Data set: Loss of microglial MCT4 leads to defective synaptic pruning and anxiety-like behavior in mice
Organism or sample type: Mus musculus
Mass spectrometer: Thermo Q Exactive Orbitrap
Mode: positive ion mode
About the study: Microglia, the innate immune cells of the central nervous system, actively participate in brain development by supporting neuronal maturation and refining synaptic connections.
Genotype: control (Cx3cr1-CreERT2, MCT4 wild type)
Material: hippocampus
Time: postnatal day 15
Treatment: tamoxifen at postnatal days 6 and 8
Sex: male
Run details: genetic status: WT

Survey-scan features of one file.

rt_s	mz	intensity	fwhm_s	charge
267	132.066	3.6e4	2	-
267	199.133	2.9e4	5	-
267	77.001	3.9e4	6	-
268	111.081	3.5e4	7	-
268	98.060	3.7e4	10	-
268	227.128	3.3e4	4	-
268	112.510	3.1e4	2	-
268	142.967	2.8e4	6	-
268	110.017	1.2e5	5	-
268	133.975	1.1e5	18	-
268	151.076	3.4e4	14	-
268	160.966	3.3e4	7	-
268	153.956	3.1e4	2	-
268	231.971	2.8e4	5	-
269	102.030	8.5e4	2	-
269	235.960	3.5e4	8	-
269	104.532	3.1e4	2	-
269	111.538	3.1e4	3	-
269	155.000	4.3e4	16	-
269	136.076	3.9e4	8	-
269	182.996	3.4e4	13	-
269	125.038	3.1e4	2	-
269	141.965	3.7e4	6	-
269	183.982	3.6e4	18	-
269	70.065	3.2e4	5	-
270	182.977	7.7e4	6	-
270	87.055	3.7e4	6	-
270	153.128	3.7e4	30	-
270	132.066	3.0e4	8	-
270	69.070	3.0e4	5	-
270	127.112	3.0e4	5	-
270	127.982	2.8e4	3	-
270	155.001	2.7e4	2	-
270	339.860	2.6e4	3	-
270	193.122	2.4e4	3	-
270	104.107	6.0e4	15	-
270	112.520	4.7e4	22	-
271	119.014	3.7e4	6	-
272	97.040	3.5e4	8	-
272	116.107	2.9e4	4	-
272	206.939	2.4e4	3	-
272	113.529	2.3e4	4	-
272	171.138	3.0e4	2	-
272	195.101	2.9e4	5	-
272	100.529	2.4e4	2	-
272	148.954	2.3e4	2	-
272	182.978	7.5e4	5	-
272	141.953	4.6e4	14	-
272	131.969	3.0e4	5	-
273	113.960	1.1e5	4	-
273	129.053	3.3e4	2	-
273	112.510	3.2e4	8	-
273	151.983	3.2e4	4	-
273	142.992	2.5e4	1	-
274	165.091	2.6e4	2	-
274	197.154	2.3e4	2	-
274	141.953	4.4e4	4	-
274	97.534	3.9e4	16	-
274	131.979	3.8e4	7	-
274	134.045	3.2e4	1	-
274	131.997	2.9e4	4	-
274	154.942	5.5e4	17	-
275	182.978	6.7e4	2	-
275	150.996	2.9e4	2	-
275	89.002	2.4e4	4	-
275	72.045	2.2e4	3	-
275	154.984	8.5e4	8	-
275	213.185	3.7e4	7	-
275	291.907	2.6e4	5	-
275	142.967	2.5e4	4	-
275	112.956	2.3e4	4	-
276	86.006	3.8e4	7	-
276	165.983	2.4e4	3	-
276	123.044	2.6e4	2	-
276	225.132	2.4e4	7	-
276	182.977	7.9e4	6	-
276	141.952	4.1e4	6	-
277	163.940	3.7e4	9	-
277	138.055	3.4e4	6	-
277	140.982	3.2e4	8	-
277	185.154	3.0e4	3	-
277	109.516	2.4e4	4	-
277	141.964	4.2e4	4	-
278	222.504	4.1e4	10	-
278	212.001	3.5e4	6	-
278	121.027	3.3e4	6	-
278	144.066	3.0e4	7	-
278	536.166	2.9e4	2	-
278	90.009	1.6e5	4	-
278	70.065	4.4e4	9	-
278	122.019	4.3e4	33	-
278	316.914	3.0e4	4	-
278	69.070	3.0e4	11	-
278	213.979	3.0e4	5	-
278	89.071	2.4e4	2	-
279	98.961	2.8e4	7	-
279	78.500	2.4e4	4	-
279	140.951	2.4e4	3	-
279	227.164	2.3e4	3	-
279	98.060	3.5e4	11	-
279	109.065	3.2e4	12	-
279	100.033	2.1e5	35	-
279	104.107	5.1e4	5	-
280	125.973	3.3e4	4	-
280	195.101	2.9e4	7	-
280	112.956	2.8e4	3	-
280	90.009	1.3e5	3	-
280	89.504	3.1e4	2	-
281	141.953	5.8e4	8	-
281	119.037	3.5e4	2	-
281	74.975	3.4e4	9	-
281	111.055	3.3e4	14	-
281	350.058	3.1e4	12	-
281	116.107	2.8e4	2	-
281	141.994	2.6e4	3	-
281	129.066	2.6e4	7	-
281	179.107	2.4e4	2	-
281	141.965	4.4e4	5	-
281	131.980	4.1e4	7	-
281	72.045	3.1e4	7	-
281	115.029	4.7e4	9	-
281	98.071	3.3e4	10	-
281	112.510	3.2e4	2	-
281	159.102	2.9e4	6	-
281	145.086	2.6e4	2	-
282	79.517	2.9e4	5	-
282	213.185	3.5e4	13	-
282	185.154	2.9e4	7	-
282	100.513	2.9e4	2	-
282	89.071	2.9e4	3	-
282	257.968	2.7e4	6	-
282	183.986	1.0e5	3	-
282	154.984	8.3e4	6	-
282	153.956	3.8e4	21	-
282	80.016	3.8e4	8	-
282	227.128	3.4e4	5	-
282	199.133	3.1e4	10	-
282	156.995	2.9e4	2	-
282	130.492	2.8e4	3	-
282	127.112	2.8e4	4	-
282	214.918	2.6e4	6	-
282	129.053	2.4e4	5	-
283	123.044	2.5e4	4	-
283	77.001	3.0e4	7	-
283	171.138	3.0e4	6	-
284	124.039	6.1e4	20	-
284	141.953	5.4e4	11	-
284	116.966	4.3e4	23	-
284	67.510	4.2e4	22	-
284	131.969	4.1e4	12	-
284	157.123	3.8e4	34	-
284	199.169	3.6e4	21	-
284	74.975	3.6e4	3	-
284	151.112	2.9e4	4	-
284	144.024	2.9e4	2	-
284	350.892	2.7e4	3	-
284	115.050	2.4e4	2	-
284	128.046	2.3e4	4	-
284	90.009	1.9e5	4	-
284	154.999	7.5e4	6	-
284	191.935	3.8e4	12	-
284	106.963	3.4e4	12	-
284	111.055	3.3e4	4	-
284	141.965	4.4e4	4	-
284	143.963	3.6e4	24	-
284	212.001	3.0e4	10	-
285	249.970	3.7e4	6	-
285	133.927	3.5e4	27	-
285	231.971	3.4e4	7	-
285	382.837	3.3e4	13	-
285	170.961	2.7e4	6	-
285	113.960	1.2e5	10	-
285	86.006	3.6e4	4	-
285	215.016	3.6e4	14	-
285	82.019	2.6e4	2	-
285	130.982	3.2e4	16	-
285	190.979	3.0e4	6	-
286	118.984	4.0e4	3	-
286	109.065	3.4e4	6	-
286	225.996	3.2e4	7	-
286	97.040	3.0e4	14	-
286	141.964	5.0e4	7	-
286	131.980	4.6e4	2	-
286	85.029	3.6e4	21	-
286	159.976	3.3e4	15	-
286	133.979	3.1e4	2	-
286	112.956	2.9e4	3	-
286	100.030	2.7e4	3	-
286	163.940	3.6e4	3	-
286	100.513	3.6e4	2	-
286	141.994	3.5e4	7	-
286	125.972	3.3e4	3	-
286	144.066	2.7e4	3	-
286	275.960	2.6e4	8	-
287	104.107	4.8e4	10	-
287	87.092	4.4e4	17	-
287	87.055	3.0e4	6	-
287	150.996	2.9e4	2	-
288	153.139	4.1e4	9	-
288	142.991	3.7e4	6	-
288	236.957	3.7e4	4	-
288	163.965	2.8e4	11	-
288	145.955	2.7e4	4	-
288	269.921	3.9e4	4	-
288	195.100	3.2e4	5	-
288	214.918	3.0e4	8	-
288	197.154	2.9e4	11	-
288	267.268	2.7e4	3	-
288	111.044	2.6e4	3	-
288	145.086	2.6e4	3	-
288	246.862	2.5e4	3	-
289	182.977	9.4e4	21	-
289	159.102	3.1e4	8	-
289	127.112	2.8e4	5	-
289	154.984	1.0e5	10	-
289	115.029	4.4e4	8	-
289	201.973	3.7e4	8	-
289	130.492	3.7e4	5	-
289	143.011	3.4e4	12	-
289	209.154	3.1e4	3	-
289	316.915	3.0e4	5	-
289	98.071	2.9e4	2	-
289	137.060	2.7e4	5	-
289	119.086	2.7e4	3	-
289	98.517	3.7e4	2	-
289	110.009	3.6e4	10	-
289	112.510	3.5e4	6	-
289	143.981	3.5e4	11	-
289	180.471	3.5e4	2	-
289	79.517	3.4e4	4	-
289	144.024	3.3e4	5	-
289	140.951	3.0e4	4	-
289	98.961	3.0e4	7	-
290	90.009	1.8e5	3	-
290	133.975	9.6e4	6	-
290	141.965	4.7e4	4	-
290	138.992	4.2e4	5	-
291	113.960	1.4e5	5	-
291	222.504	4.9e4	9	-
291	82.019	3.6e4	4	-
291	112.956	3.3e4	2	-
291	158.154	2.5e4	3	-
291	173.078	4.0e4	5	-
291	339.860	3.8e4	10	-
291	126.028	3.5e4	15	-
291	124.087	3.2e4	22	-
291	236.957	2.9e4	2	-
291	303.058	2.8e4	7	-
292	110.017	1.1e5	7	-
292	131.969	5.8e4	3	-
292	227.128	4.3e4	8	-
292	235.960	4.0e4	5	-
292	151.112	3.5e4	4	-
292	111.055	3.4e4	10	-
292	72.045	3.1e4	7	-
292	127.982	3.0e4	3	-
292	184.486	2.8e4	4	-
292	99.516	2.7e4	2	-
292	183.982	5.3e4	4	-
292	201.991	4.0e4	14	-
292	225.132	3.3e4	8	-
292	199.133	3.2e4	11	-
292	150.996	2.8e4	4	-
292	225.996	2.8e4	2	-
293	94.547	3.8e4	3	-
293	119.037	3.8e4	9	-
293	136.048	2.9e4	5	-
293	163.940	2.9e4	5	-
293	141.979	3.0e4	2	-
293	90.020	3.9e4	28	-
294	90.008	1.7e5	3	-
294	197.154	2.9e4	3	-
294	161.974	2.6e4	4	-
294	127.112	3.1e4	6	-
294	299.913	3.0e4	2	-
295	138.055	3.1e4	4	-
295	211.169	2.8e4	2	-
296	133.975	8.2e4	6	-
296	141.953	6.3e4	4	-
296	83.039	3.1e4	2	-
296	153.956	2.9e4	3	-
296	200.991	2.8e4	4	-
296	113.036	3.1e4	3	-
296	79.517	3.9e4	4	-
296	98.071	3.1e4	4	-
297	131.082	4.9e4	30	-
297	87.092	4.7e4	6	-
297	151.112	3.7e4	3	-
297	168.010	2.5e4	4	-
298	74.976	3.0e4	3	-
298	201.991	4.2e4	4	-
298	249.970	3.0e4	2	-
299	124.076	2.5e4	3	-
